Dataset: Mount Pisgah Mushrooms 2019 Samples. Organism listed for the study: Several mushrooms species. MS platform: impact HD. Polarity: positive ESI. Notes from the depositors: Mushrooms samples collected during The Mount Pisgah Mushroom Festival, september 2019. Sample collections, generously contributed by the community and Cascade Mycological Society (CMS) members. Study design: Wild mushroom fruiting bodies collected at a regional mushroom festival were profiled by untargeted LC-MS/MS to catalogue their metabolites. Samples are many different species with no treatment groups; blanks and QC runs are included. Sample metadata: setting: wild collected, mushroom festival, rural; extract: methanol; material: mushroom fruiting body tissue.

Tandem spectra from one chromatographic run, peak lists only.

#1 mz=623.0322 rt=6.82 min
|No.|m/z|Abund|
|---:|---:|---:|
|1|623.0322|100|
|2|621.3965|5|
|3|558.0150|24|
|4|541.0041|11|
|5|540.0036|85|
|6|478.9818|4|
|7|477.9868|29|
|8|475.9908|16|
|9|457.9805|4|
|10|455.9828|12|
|11|415.9664|13|
|12|413.9677|9|
|13|393.9630|12|
|14|351.9514|5|
|15|333.9378|4|
|16|331.9437|7|
|17|291.9282|4|
|18|289.9319|7|

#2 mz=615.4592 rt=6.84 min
|No.|m/z|Abund|
|---:|---:|---:|
|1|615.4594|58|
|2|613.4411|10|
|3|570.4528|9|
|4|337.2116|14|
|5|336.2076|79|
|6|335.2092|100|
|7|333.1915|6|
|8|318.1956|19|
|9|317.2001|5|
|10|308.2093|9|
|11|303.2169|5|
|12|291.2000|6|
|13|290.1989|31|
|14|277.2018|6|
|15|272.1866|9|
|16|248.1129|13|
|17|235.1129|7|
|18|196.0836|4|
|19|195.0798|45|
|20|191.1230|4|
|21|184.0777|6|
|22|173.1115|4|

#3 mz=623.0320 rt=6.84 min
|No.|m/z|Abund|
|---:|---:|---:|
|1|623.0303|100|
|2|558.0136|26|
|3|541.0106|8|
|4|540.0031|84|
|5|478.9737|6|
|6|477.9846|27|
|7|475.9899|15|
|8|457.9791|4|
|9|455.9846|15|
|10|415.9658|7|
|11|413.9708|9|
|12|393.9605|18|
|13|351.9499|5|
|14|331.9407|8|

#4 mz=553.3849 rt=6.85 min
|No.|m/z|Abund|
|---:|---:|---:|
|1|553.3828|100|
|2|551.6249|34|
|3|551.3606|77|
|4|550.6247|53|
|5|511.2881|17|
|6|277.2015|11|
|7|275.1855|16|
|8|274.1650|18|
|9|272.1211|18|
|10|271.1160|81|
|11|268.1170|7|
|12|227.1263|9|
|13|223.1375|7|
|14|222.1341|9|
|15|205.0486|13|
|16|187.1292|18|
|17|178.1086|6|
|18|161.1111|9|
|19|135.0924|10|
|20|133.0768|7|
|21|109.0738|9|
|22|95.0548|9|

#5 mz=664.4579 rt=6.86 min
|No.|m/z|Abund|
|---:|---:|---:|
|1|664.4576|10|
|2|646.4451|4|
|3|618.4509|13|
|4|385.2121|27|
|5|384.2087|100|
|6|368.1778|4|
|7|367.2012|11|
|8|366.1976|29|
|9|357.2174|5|
|10|356.2123|14|
|11|339.2039|11|
|12|338.2019|36|
|13|321.1929|4|
|14|320.1915|12|
|15|296.1164|15|
|16|292.1936|4|
|17|232.0796|11|
|18|201.1089|6|
|19|191.1249|5|
|20|173.1112|8|
|21|130.0401|5|
|22|120.0560|4|

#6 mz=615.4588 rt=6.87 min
|No.|m/z|Abund|
|---:|---:|---:|
|1|615.4586|100|
|2|613.4450|20|
|3|613.3611|3|
|4|612.4168|4|
|5|570.3842|2|
|6|569.4427|2|
|7|337.2161|3|
|8|336.2086|9|
|9|335.2085|32|
|10|334.1962|3|
|11|333.1942|17|
|12|319.2131|1|
|13|318.1922|2|
|14|317.1917|2|
|15|277.2026|2|
|16|274.1622|2|
|17|270.1386|1|
|18|228.1257|1|
|19|201.1092|2|
|20|195.0805|5|
|21|181.0663|2|
|22|109.0760|1|

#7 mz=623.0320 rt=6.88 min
|No.|m/z|Abund|
|---:|---:|---:|
|1|623.0324|100|
|2|558.0154|32|
|3|541.0038|7|
|4|540.0034|75|
|5|477.9836|34|
|6|475.9897|14|
|7|457.9808|5|
|8|455.9832|16|
|9|415.9680|8|
|10|413.9717|10|
|11|393.9641|15|
|12|353.9428|4|
|13|351.9508|8|
|14|343.1927|14|
|15|331.9435|8|
|16|291.9254|4|
|17|289.9343|4|
|18|269.9221|5|
|19|125.9662|4|

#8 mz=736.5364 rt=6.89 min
|No.|m/z|Abund|
|---:|---:|---:|
|1|736.5366|100|

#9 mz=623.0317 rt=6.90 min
|No.|m/z|Abund|
|---:|---:|---:|
|1|623.0312|100|
|2|558.0159|26|
|3|541.0087|10|
|4|540.0029|90|
|5|478.9907|7|
|6|477.9857|35|
|7|475.9873|17|
|8|457.9812|5|
|9|455.9814|18|
|10|415.9646|15|
|11|413.9702|11|
|12|393.9641|19|
|13|353.9463|6|
|14|351.9503|9|
|15|343.1911|6|
|16|331.9476|7|
|17|289.9312|5|

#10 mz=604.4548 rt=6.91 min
|No.|m/z|Abund|
|---:|---:|---:|
|1|602.4681|28|
|2|602.3804|5|
|3|601.4644|100|
|4|558.4446|6|
|5|322.1869|6|
|6|304.1752|3|
|7|301.2048|10|
|8|293.2292|4|
|9|283.1969|3|
|10|276.1848|4|
|11|256.1595|4|
|12|255.1959|7|
|13|201.1474|3|
|14|195.1187|4|
|15|173.1085|4|
|16|159.0923|3|
|17|131.0627|3|
|18|109.0727|4|
|19|95.0551|3|

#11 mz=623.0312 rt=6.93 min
|No.|m/z|Abund|
|---:|---:|---:|
|1|623.0314|100|
|2|619.4785|6|
|3|558.0148|27|
|4|541.0057|10|
|5|540.0029|80|
|6|477.9865|33|
|7|475.9889|20|
|8|457.9772|4|
|9|455.9829|14|
|10|415.9652|10|
|11|413.9695|11|
|12|393.9625|18|
|13|351.9525|6|
|14|333.9430|5|
|15|331.9419|10|
|16|311.9326|4|
|17|289.9320|5|

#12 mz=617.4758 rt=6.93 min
|No.|m/z|Abund|
|---:|---:|---:|
|1|617.4743|100|
|2|615.5828|3|
|3|615.4584|23|
|4|614.4414|3|
|5|558.0110|6|
|6|540.0036|16|
|7|477.9804|6|
|8|475.9897|3|
|9|455.9812|3|
|10|415.9667|3|
|11|413.9730|2|
|12|393.9628|3|
|13|337.2234|2|
|14|336.2111|4|
|15|335.2093|16|
|16|334.1921|5|
|17|333.1915|12|
|18|317.2007|2|
|19|279.2176|3|
|20|275.1482|2|
|21|235.1133|5|
|22|195.0814|3|

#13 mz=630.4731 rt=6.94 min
|No.|m/z|Abund|
|---:|---:|---:|
|1|630.4712|10|
|2|627.4479|3|
|3|585.4684|5|
|4|584.4645|15|
|5|352.2304|4|
|6|351.2268|22|
|7|350.2225|100|
|8|333.2154|7|
|9|332.2106|28|
|10|323.2314|4|
|11|322.2264|14|
|12|305.2194|7|
|13|304.2152|52|
|14|290.1977|5|
|15|286.2049|14|
|16|276.2190|5|
|17|262.1280|19|
|18|201.1092|5|
|19|198.0937|11|
|20|191.1242|6|
|21|175.1266|3|
|22|173.1122|7|

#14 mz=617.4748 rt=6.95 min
|No.|m/z|Abund|
|---:|---:|---:|
|1|617.4751|100|
|2|615.5743|4|
|3|615.4590|33|
|4|614.4406|5|
|5|558.0146|8|
|6|540.0034|19|
|7|477.9894|7|
|8|475.9865|6|
|9|455.9857|6|
|10|415.9684|3|
|11|393.9640|4|
|12|352.2033|3|
|13|337.2228|3|
|14|336.2087|2|
|15|335.2077|16|
|16|334.1935|12|
|17|333.1936|32|
|18|331.9468|2|
|19|317.1988|2|
|20|316.1912|2|
|21|275.1499|8|
|22|195.0787|9|

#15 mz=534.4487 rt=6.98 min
|No.|m/z|Abund|
|---:|---:|---:|
|1|532.3903|20|
|2|531.3824|28|
|3|515.3516|17|
|4|487.3241|22|
|5|431.2525|17|
|6|375.1984|17|
|7|335.2191|23|
|8|299.2954|23|
|9|282.2673|100|
|10|249.1304|20|
|11|237.1357|18|
|12|233.0982|18|
|13|231.1216|58|
|14|219.1220|24|
|15|217.1444|17|
|16|209.1328|17|
|17|205.0483|70|
|18|191.1235|22|
|19|173.1083|23|
|20|159.0973|21|
|21|119.0609|25|
|22|105.0421|18|

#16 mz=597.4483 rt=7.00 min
|No.|m/z|Abund|
|---:|---:|---:|
|1|597.4470|41|
|2|595.4318|28|
|3|595.3761|8|
|4|579.4327|3|
|5|319.2121|7|
|6|318.2005|20|
|7|317.1970|100|
|8|316.1823|3|
|9|315.1813|13|
|10|300.1897|3|
|11|299.1857|15|

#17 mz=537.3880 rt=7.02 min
|No.|m/z|Abund|
|---:|---:|---:|
|1|537.3900|56|
|2|535.3720|100|
|3|535.3137|5|
|4|534.3943|4|
|5|299.2887|5|
|6|283.2660|4|
|7|282.2647|22|
|8|281.2794|8|
|9|259.1526|6|
|10|256.1176|4|
|11|205.0480|6|

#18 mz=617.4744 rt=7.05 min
|No.|m/z|Abund|
|---:|---:|---:|
|1|617.4739|100|
|2|615.5740|4|
|3|615.4553|7|
|4|614.4485|2|
|5|571.4585|2|
|6|558.0129|7|
|7|540.0035|22|
|8|477.9862|7|
|9|475.9877|5|
|10|455.9806|5|
|11|415.9665|3|
|12|413.9681|2|
|13|393.9640|4|
|14|337.2226|2|
|15|336.2083|4|
|16|335.2070|19|
|17|333.1945|2|
|18|331.9425|3|
|19|317.1975|2|
|20|287.9348|2|
|21|235.1112|2|
|22|195.0802|3|

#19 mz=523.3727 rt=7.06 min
|No.|m/z|Abund|
|---:|---:|---:|
|1|523.3718|100|
|2|521.3564|28|
|3|303.2164|2|
|4|252.2195|2|
|5|248.2197|3|
|6|244.1266|4|
|7|243.1213|14|
|8|242.1067|5|
|9|241.1038|30|
|10|235.2056|3|
|11|234.2048|13|
|12|222.2071|2|
|13|205.0508|2|
|14|200.9564|1|
|15|188.1229|1|
|16|184.0511|2|
|17|175.1265|2|
|18|149.1113|2|
|19|137.1057|1|
|20|123.0902|1|
|21|105.0422|1|
|22|79.0272|1|

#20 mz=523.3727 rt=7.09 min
|No.|m/z|Abund|
|---:|---:|---:|
|1|523.3726|100|
|2|521.3561|36|
|3|303.2169|2|
|4|244.1233|2|
|5|243.1195|13|
|6|242.1086|7|
|7|241.1034|53|
|8|234.2053|7|

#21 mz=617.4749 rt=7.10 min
|No.|m/z|Abund|
|---:|---:|---:|
|1|617.4734|65|
|2|615.4567|6|
|3|572.4653|4|
|4|558.0162|8|
|5|540.0018|21|
|6|477.9840|10|
|7|475.9917|5|
|8|455.9804|3|
|9|415.9667|3|
|10|413.9753|3|
|11|393.9638|9|
|12|337.2109|7|
|13|336.2112|33|
|14|335.2084|100|
|15|333.1900|3|
|16|318.1920|4|
|17|308.2161|3|
|18|290.1989|6|
|19|248.1114|4|
|20|236.1157|3|
|21|235.1134|23|
|22|195.0794|10|

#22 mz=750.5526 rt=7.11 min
|No.|m/z|Abund|
|---:|---:|---:|
|1|750.5522|100|
|2|496.3181|1|

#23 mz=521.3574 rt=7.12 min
|No.|m/z|Abund|
|---:|---:|---:|
|1|521.3568|63|
|2|259.1142|4|
|3|242.1084|15|
|4|241.1035|100|

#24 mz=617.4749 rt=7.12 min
|No.|m/z|Abund|
|---:|---:|---:|
|1|617.4770|55|
|2|615.4553|14|
|3|572.4664|7|
|4|558.0161|10|
|5|540.0042|30|
|6|477.9838|14|
|7|475.9919|7|
|8|455.9816|5|
|9|337.2115|12|
|10|336.2083|59|
|11|335.2086|100|
|12|333.1913|15|
|13|318.1930|14|
|14|308.2120|7|
|15|291.2024|5|
|16|290.1980|20|
|17|272.1855|11|
|18|248.1142|10|
|19|235.1152|6|
|20|219.1193|5|
|21|195.0797|47|
|22|191.1248|6|

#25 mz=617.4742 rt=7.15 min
|No.|m/z|Abund|
|---:|---:|---:|
|1|617.4755|100|
|2|615.5757|7|
|3|615.5358|3|
|4|615.4614|10|
|5|614.4583|4|
|6|558.0152|10|
|7|540.0030|23|
|8|477.9885|16|
|9|475.9931|8|
|10|455.9807|6|
|11|415.9662|7|
|12|413.9688|5|
|13|393.9677|7|
|14|351.9549|4|
|15|339.1771|3|
|16|336.2085|7|
|17|335.2089|21|
|18|333.1958|7|
|19|331.9437|5|
|20|290.9143|4|
|21|205.0524|3|
|22|195.0808|8|

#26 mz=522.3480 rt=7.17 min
|No.|m/z|Abund|
|---:|---:|---:|
|1|522.3411|39|
|2|520.3637|20|
|3|519.3837|30|
|4|443.2993|17|
|5|401.1898|21|
|6|323.1419|18|
|7|321.1509|19|
|8|311.2847|18|
|9|253.0293|17|
|10|250.2374|24|
|11|248.2259|16|
|12|245.1377|26|
|13|242.1087|25|
|14|241.1034|100|
|15|234.1304|16|
|16|223.0752|19|
|17|214.1413|18|
|18|184.0544|74|
|19|179.0630|16|
|20|157.0755|17|
|21|132.0765|23|
|22|123.0904|23|

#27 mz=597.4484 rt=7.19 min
|No.|m/z|Abund|
|---:|---:|---:|
|1|597.4482|15|
|2|595.4335|6|
|3|595.3817|9|
|4|320.2145|3|
|5|319.2110|18|
|6|318.2000|21|
|7|317.1974|100|
|8|315.1879|3|
|9|205.0517|3|

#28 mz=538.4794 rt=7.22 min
|No.|m/z|Abund|
|---:|---:|---:|
|1|520.4694|7|
|2|502.4553|11|
|3|499.2676|9|
|4|368.3056|9|
|5|282.2666|21|
|6|281.2816|9|
|7|276.2570|12|
|8|272.2447|14|
|9|266.2336|15|
|10|263.2424|13|
|11|262.2395|54|
|12|249.2237|30|
|13|248.2217|100|
|14|248.1458|9|
|15|231.1946|17|
|16|205.0496|18|
|17|147.0922|10|
|18|133.0772|13|
|19|121.0749|9|
|20|108.0544|19|
|21|105.0419|10|
|22|96.0505|7|

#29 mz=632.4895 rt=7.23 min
|No.|m/z|Abund|
|---:|---:|---:|
|1|632.4907|13|
|2|629.4737|7|
|3|587.4833|8|
|4|586.4824|14|
|5|568.4717|4|
|6|351.2272|25|
|7|350.2230|100|
|8|349.2271|4|
|9|332.2112|28|
|10|322.2239|9|
|11|305.2210|6|
|12|304.2151|42|
|13|290.2000|4|
|14|287.2055|4|
|15|286.2050|12|
|16|276.2166|5|
|17|262.1295|17|
|18|258.2074|5|
|19|201.1073|4|
|20|198.0939|9|
|21|191.1235|5|
|22|173.1112|5|

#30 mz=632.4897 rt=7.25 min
|No.|m/z|Abund|
|---:|---:|---:|
|1|632.4880|13|
|2|630.4830|10|
|3|629.4696|18|
|4|587.4907|6|
|5|586.4818|10|
|6|585.4635|5|
|7|351.2274|25|
|8|350.2221|100|
|9|349.2213|10|
|10|333.2158|8|
|11|332.2101|27|
|12|322.2282|12|
|13|305.2199|8|
|14|304.2143|38|
|15|286.2019|10|
|16|262.1308|14|
|17|205.0483|7|
|18|201.1098|7|
|19|198.0929|8|
|20|175.1258|5|
|21|174.1116|5|
|22|173.1125|6|

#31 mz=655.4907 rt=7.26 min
|No.|m/z|Abund|
|---:|---:|---:|
|1|655.4876|100|
|2|653.4739|31|
|3|653.3941|6|
|4|652.4550|17|
|5|639.6099|6|
|6|638.6094|10|
|7|619.4221|4|
|8|448.3512|4|
|9|376.2436|4|
|10|375.2409|7|
|11|374.2015|8|
|12|372.2072|6|
|13|339.1793|5|
|14|330.1952|4|
|15|325.2029|9|
|16|317.1970|4|
|17|301.2000|4|
|18|299.2899|4|
|19|282.2698|13|
|20|229.1118|4|
|21|205.0513|8|
|22|119.0576|6|

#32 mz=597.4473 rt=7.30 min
|No.|m/z|Abund|
|---:|---:|---:|
|1|597.4475|94|
|2|595.3777|11|
|3|321.2288|5|
|4|319.2115|8|
|5|318.2010|17|
|6|317.1967|100|
|7|315.1825|15|
|8|303.2166|3|
|9|300.1919|3|
|10|299.1845|19|
|11|278.2053|3|
|12|277.2017|12|
|13|261.1304|3|
|14|205.0505|4|

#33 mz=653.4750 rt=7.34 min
|No.|m/z|Abund|
|---:|---:|---:|
|1|653.4765|100|
|2|651.4483|2|
|3|651.3723|2|
|4|650.4683|3|
|5|638.6033|2|
|6|637.4714|2|
|7|619.4306|2|
|8|565.5628|3|
|9|374.2311|3|
|10|373.2289|6|
|11|370.1913|3|
|12|339.1784|4|
|13|337.2591|3|
|14|327.3233|3|
|15|325.1978|3|
|16|318.2002|5|
|17|317.1969|18|
|18|310.2984|5|
|19|300.2783|3|
|20|282.2685|5|
|21|220.0874|2|
|22|205.0519|5|

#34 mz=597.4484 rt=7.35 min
|No.|m/z|Abund|
|---:|---:|---:|
|1|597.4477|100|
|2|595.3851|7|
|3|595.2957|2|
|4|497.3574|2|
|5|321.2285|3|
|6|319.2116|4|
|7|318.2014|14|
|8|317.1960|63|
|9|315.1823|5|
|10|303.2123|2|

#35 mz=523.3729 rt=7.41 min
|No.|m/z|Abund|
|---:|---:|---:|
|1|523.3731|72|
|2|259.1183|3|
|3|243.1184|12|
|4|242.1080|16|
|5|241.1047|100|
|6|175.1278|4|

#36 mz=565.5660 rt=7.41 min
|No.|m/z|Abund|
|---:|---:|---:|
|1|565.5649|8|
|2|328.3271|5|
|3|327.3266|26|
|4|311.3038|26|
|5|310.3001|90|
|6|309.3154|18|
|7|300.2976|6|
|8|299.2933|24|
|9|283.2705|17|
|10|282.2665|100|
|11|281.2813|18|
|12|269.1849|3|
|13|219.1188|4|
|14|203.1239|3|
|15|191.1233|4|
|16|175.1275|6|

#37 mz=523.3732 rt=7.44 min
|No.|m/z|Abund|
|---:|---:|---:|
|1|523.3726|52|
|2|521.3452|4|
|3|521.2982|4|
|4|243.1158|7|
|5|242.1068|17|
|6|241.1033|100|

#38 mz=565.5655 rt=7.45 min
|No.|m/z|Abund|
|---:|---:|---:|
|1|563.4271|4|
|2|563.3333|3|
|3|328.3279|7|
|4|327.3245|19|
|5|312.3078|4|
|6|311.3029|17|
|7|310.2996|100|
|8|309.3127|18|
|9|300.2967|8|
|10|299.2953|21|
|11|287.1955|6|
|12|287.1691|4|
|13|286.1654|13|
|14|284.2762|4|
|15|283.2711|17|
|16|282.2663|88|
|17|281.2805|14|

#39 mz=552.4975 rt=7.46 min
|No.|m/z|Abund|
|---:|---:|---:|
|1|550.6249|100|
|2|549.3447|6|
|3|313.1691|20|
|4|277.2540|10|
|5|276.2576|15|
|6|272.2425|7|
|7|271.1182|12|
|8|263.2395|16|
|9|262.2385|83|
|10|251.1463|6|
|11|223.0395|6|
|12|205.0504|29|
|13|200.9551|18|
|14|184.9584|8|
|15|172.0148|6|
|16|169.0622|6|
|17|125.1083|6|
|18|123.0175|6|
|19|121.0759|7|
|20|109.0728|6|
|21|95.0572|6|
|22|90.0237|7|

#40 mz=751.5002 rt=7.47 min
|No.|m/z|Abund|
|---:|---:|---:|
|1|751.5007|100|
|2|749.5040|4|
|3|749.4413|3|
|4|748.5630|4|
|5|634.4422|5|
|6|633.4315|10|
|7|548.4000|7|
|8|547.3973|13|
|9|533.3763|9|
|10|490.3742|3|
|11|447.3398|7|
|12|428.1862|3|
|13|427.1865|16|
|14|341.1458|4|
|15|328.1316|3|
|16|327.1292|23|
|17|309.1199|6|
|18|301.2040|3|
|19|241.0889|4|
|20|227.0766|3|
|21|223.0751|5|
|22|205.0542|4|

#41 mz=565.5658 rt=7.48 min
|No.|m/z|Abund|
|---:|---:|---:|
|1|565.5603|9|
|2|563.4404|10|
|3|563.4054|7|
|4|563.3661|6|
|5|562.3755|6|
|6|327.3273|21|
|7|311.2999|25|
|8|310.3003|100|
|9|309.3174|12|
|10|300.2947|9|
|11|299.2919|23|
|12|287.2049|6|
|13|284.2841|7|
|14|283.2697|18|
|15|283.2067|7|
|16|282.2676|89|
|17|281.2800|17|
|18|244.1570|7|
|19|237.0976|5|
|20|231.1249|6|
|21|205.0472|8|
|22|200.9603|6|

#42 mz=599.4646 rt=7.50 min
|No.|m/z|Abund|
|---:|---:|---:|
|1|599.4641|53|
|2|597.4460|21|
|3|597.3826|3|
|4|597.2936|3|
|5|596.4861|3|
|6|596.3797|8|
|7|343.2111|3|
|8|325.1942|3|
|9|323.1827|9|
|10|320.2161|5|
|11|319.2125|18|
|12|318.2011|24|
|13|317.1967|100|
|14|315.1817|4|
|15|299.1809|4|
|16|282.2693|4|
|17|279.2184|8|
|18|205.0513|7|
|19|191.0151|4|
|20|173.1109|3|
|21|151.1264|3|
|22|123.0897|4|

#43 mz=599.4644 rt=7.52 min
|No.|m/z|Abund|
|---:|---:|---:|
|1|599.4658|100|
|2|597.4503|30|
|3|597.3870|7|
|4|596.3765|10|
|5|433.2675|8|
|6|344.2097|8|
|7|325.1936|11|
|8|323.1826|23|
|9|321.1707|17|
|10|319.2136|40|
|11|318.2024|29|
|12|317.1970|99|
|13|315.1877|12|
|14|299.2885|9|
|15|282.2713|9|
|16|279.2164|8|
|17|261.1313|6|
|18|205.0507|20|
|19|200.9590|8|
|20|193.1016|6|
|21|187.1292|8|
|22|135.0932|7|

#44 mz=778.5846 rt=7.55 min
|No.|m/z|Abund|
|---:|---:|---:|
|1|778.5855|100|
|2|775.5497|1|
|3|775.4631|1|
|4|695.5298|1|
|5|643.5316|1|
|6|355.0556|1|
|7|205.0466|1|
|8|184.0515|8|

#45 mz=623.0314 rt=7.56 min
|No.|m/z|Abund|
|---:|---:|---:|
|1|623.0317|100|
|2|621.4808|6|
|3|558.0147|32|
|4|541.0017|10|
|5|540.0030|88|
|6|478.9847|7|
|7|477.9818|28|
|8|475.9875|17|
|9|455.9838|16|
|10|415.9661|13|
|11|413.9736|5|
|12|393.9682|18|
|13|371.9564|5|
|14|352.9371|4|
|15|351.9497|9|
|16|344.2083|8|
|17|331.9413|9|
|18|311.9398|5|
|19|298.2030|10|
|20|292.9082|5|
|21|289.9319|5|
|22|277.2024|7|

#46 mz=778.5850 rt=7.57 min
|No.|m/z|Abund|
|---:|---:|---:|
|1|778.5852|100|
|2|776.5833|1|
|3|776.5023|1|
|4|775.6069|1|
|5|775.5209|1|
|6|762.6245|1|
|7|695.5199|1|
|8|643.5256|1|
|9|599.4957|1|
|10|598.5028|1|
|11|554.0095|1|
|12|205.0488|1|
|13|191.0505|1|
|14|185.0534|1|
|15|184.0526|10|

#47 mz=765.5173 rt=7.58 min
|No.|m/z|Abund|
|---:|---:|---:|
|1|765.5148|100|
|2|763.5504|3|
|3|762.6158|6|
|4|761.6165|3|
|5|648.4545|4|
|6|647.4521|10|
|7|599.4650|4|
|8|548.4010|6|
|9|547.3959|18|
|10|448.3377|2|
|11|447.3379|5|
|12|441.2052|7|
|13|423.2790|2|
|14|342.1493|4|
|15|341.1468|18|
|16|323.1332|3|
|17|317.1987|2|
|18|241.0903|5|
|19|225.1096|3|
|20|223.0763|5|
|21|132.0755|3|
|22|101.0416|2|

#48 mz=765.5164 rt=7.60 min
|No.|m/z|Abund|
|---:|---:|---:|
|1|765.5161|100|
|2|763.6322|1|
|3|763.5619|2|
|4|762.6077|3|
|5|648.4538|4|
|6|647.4528|12|
|7|599.4613|3|
|8|549.3990|3|
|9|548.4000|4|
|10|547.3956|17|
|11|448.3448|3|
|12|447.3400|7|
|13|442.2073|4|
|14|441.2019|9|
|15|342.1521|5|
|16|341.1471|30|
|17|323.1363|4|
|18|317.1985|2|
|19|241.0895|6|
|20|223.0769|7|
|21|205.0499|2|
|22|86.0676|1|

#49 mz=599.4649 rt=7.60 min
|No.|m/z|Abund|
|---:|---:|---:|
|1|599.4647|100|
|2|597.4318|6|
|3|597.3917|4|
|4|597.3298|4|
|5|596.5045|3|
|6|344.2238|4|
|7|319.2101|7|
|8|318.2001|19|
|9|317.1973|73|
|10|313.2584|3|
|11|298.2050|5|
|12|282.2644|8|
|13|281.2254|3|
|14|279.2195|4|
|15|228.1326|3|
|16|205.0459|7|
|17|201.1111|3|
|18|195.0803|4|
|19|163.1298|3|
|20|111.0899|3|
|21|109.0421|3|
|22|89.0299|3|

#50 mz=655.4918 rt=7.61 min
|No.|m/z|Abund|
|---:|---:|---:|
|1|655.4917|100|
|2|653.4216|4|
|3|653.3397|2|
|4|652.4561|2|
|5|588.4940|2|
|6|376.2439|4|
|7|375.2430|12|
|8|374.2042|2|
|9|339.1886|3|
|10|327.2242|2|
|11|320.2576|2|
|12|319.2154|3|
|13|318.2000|3|
|14|317.1983|10|
|15|300.2105|2|
|16|282.2614|2|
|17|261.1315|2|
|18|205.0483|4|
|19|203.1268|2|
|20|200.9530|3|
|21|191.0134|2|
|22|176.0477|3|

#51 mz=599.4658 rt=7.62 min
|No.|m/z|Abund|
|---:|---:|---:|
|1|599.4635|100|
|2|597.4559|9|
|3|597.3904|6|
|4|597.3331|3|
|5|596.5970|4|
|6|596.5020|6|
|7|596.4245|3|
|8|499.3642|3|
|9|433.2558|4|
|10|344.2115|3|
|11|319.2040|5|
|12|318.1983|11|
|13|317.1978|73|
|14|307.1280|2|
|15|298.2035|7|
|16|295.1492|3|
|17|279.2179|4|
|18|261.1309|6|
|19|209.0582|3|
|20|205.0500|9|
|21|200.9584|5|
|22|133.0583|3|

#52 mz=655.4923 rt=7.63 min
|No.|m/z|Abund|
|---:|---:|---:|
|1|655.4905|100|
|2|653.5222|2|
|3|653.4344|3|
|4|652.4771|4|
|5|590.4954|2|
|6|589.4888|5|
|7|588.4938|10|
|8|375.2390|6|
|9|374.2171|2|
|10|373.2229|8|
|11|339.2811|2|
|12|339.1825|6|
|13|327.2180|4|
|14|319.2112|2|
|15|317.1970|13|
|16|308.2480|2|
|17|282.2636|3|
|18|281.2786|2|
|19|205.0495|2|
|20|200.9608|2|
|21|176.0482|2|
|22|109.0722|2|

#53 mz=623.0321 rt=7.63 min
|No.|m/z|Abund|
|---:|---:|---:|
|1|623.0309|100|
|2|621.5020|6|
|3|621.4391|9|
|4|620.4385|5|
|5|558.0103|23|
|6|541.0034|13|
|7|540.0027|84|
|8|478.9884|10|
|9|477.9846|31|
|10|475.9863|17|
|11|457.9814|8|
|12|455.9887|19|
|13|415.9656|16|
|14|413.9695|8|
|15|393.9623|22|
|16|351.9459|5|
|17|344.2102|9|
|18|339.1811|7|
|19|331.9445|9|
|20|298.2057|26|
|21|287.9328|4|
|22|205.0515|7|

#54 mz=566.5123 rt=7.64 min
|No.|m/z|Abund|
|---:|---:|---:|
|1|548.5066|3|
|2|530.4921|8|
|3|368.3049|8|
|4|338.2935|3|
|5|327.3248|4|
|6|310.2981|13|
|7|309.3155|3|
|8|299.2937|5|
|9|294.2656|11|
|10|287.2007|3|
|11|282.2680|13|
|12|277.2575|22|
|13|276.2549|100|
|14|272.2442|15|
|15|259.2285|11|
|16|254.2358|4|
|17|205.0505|3|
|18|133.0752|7|
|19|121.0749|5|
|20|119.0586|3|
|21|108.0548|3|
|22|105.0415|4|

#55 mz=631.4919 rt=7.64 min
|No.|m/z|Abund|
|---:|---:|---:|
|1|631.4893|70|
|2|629.4776|51|
|3|629.3859|3|
|4|615.5145|3|
|5|351.2341|3|
|6|350.2292|25|
|7|349.2253|100|
|8|317.1998|8|
|9|277.2031|4|
|10|250.1374|3|
|11|249.1291|33|
|12|209.0966|15|
|13|205.0531|4|
|14|165.1043|3|
|15|133.0608|5|

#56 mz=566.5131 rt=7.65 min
|No.|m/z|Abund|
|---:|---:|---:|
|1|548.5018|3|
|2|530.4899|6|
|3|368.3065|6|
|4|350.2965|4|
|5|338.2949|3|
|6|310.2970|7|
|7|294.2672|7|
|8|282.2662|4|
|9|277.2589|23|
|10|276.2555|100|
|11|273.2473|4|
|12|272.2451|13|
|13|259.2276|11|
|14|147.0919|3|
|15|133.0754|4|
|16|96.0525|3|

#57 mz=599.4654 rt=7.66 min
|No.|m/z|Abund|
|---:|---:|---:|
|1|599.4655|100|
|2|597.4890|2|
|3|597.3923|4|
|4|597.3320|2|
|5|596.5964|2|
|6|596.5074|2|
|7|596.4373|3|
|8|596.3863|4|
|9|499.3697|2|
|10|320.2172|3|
|11|319.2076|4|
|12|318.2037|9|
|13|317.1957|38|
|14|315.1965|2|
|15|314.1953|4|
|16|297.2314|2|
|17|282.2646|2|
|18|263.2234|2|
|19|184.8740|2|
|20|153.1042|3|
|21|123.0147|2|
|22|111.0526|2|

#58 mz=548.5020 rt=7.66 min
|No.|m/z|Abund|
|---:|---:|---:|
|1|530.4862|4|
|2|368.3100|4|
|3|350.2986|5|
|4|338.3004|4|
|5|294.2666|15|
|6|277.2591|22|
|7|276.2550|100|
|8|272.2425|9|
|9|264.2520|3|
|10|259.2288|13|
|11|247.2262|6|
|12|233.2102|3|
|13|219.1945|4|
|14|163.1233|3|
|15|147.0921|5|
|16|133.0768|9|
|17|119.0612|6|
|18|109.0742|4|
|19|108.0534|5|
|20|95.0569|4|

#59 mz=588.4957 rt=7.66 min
|No.|m/z|Abund|
|---:|---:|---:|
|1|588.4958|100|
|2|586.4744|1|
|3|585.4535|1|
|4|557.9976|1|
|5|541.4697|1|
|6|540.4838|1|
|7|504.2937|1|
|8|334.2622|1|
|9|323.1316|1|
|10|310.2982|1|
|11|306.2315|3|
|12|288.2198|1|
|13|260.2230|1|
|14|205.0468|1|
|15|192.9892|1|
|16|184.9559|1|
|17|154.1007|1|
|18|147.0598|1|
|19|133.0609|1|
|20|122.0749|1|
|21|89.0297|1|

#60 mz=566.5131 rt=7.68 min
|No.|m/z|Abund|
|---:|---:|---:|
|1|548.5040|4|
|2|530.4885|5|
|3|368.3088|5|
|4|310.2999|7|
|5|294.2670|9|
|6|282.2666|7|
|7|277.2583|22|
|8|276.2546|100|
|9|273.2461|3|
|10|272.2452|14|
|11|259.2276|12|
|12|147.0932|4|
|13|135.0917|4|
|14|133.0766|3|
|15|96.0533|6|
|16|95.0560|3|
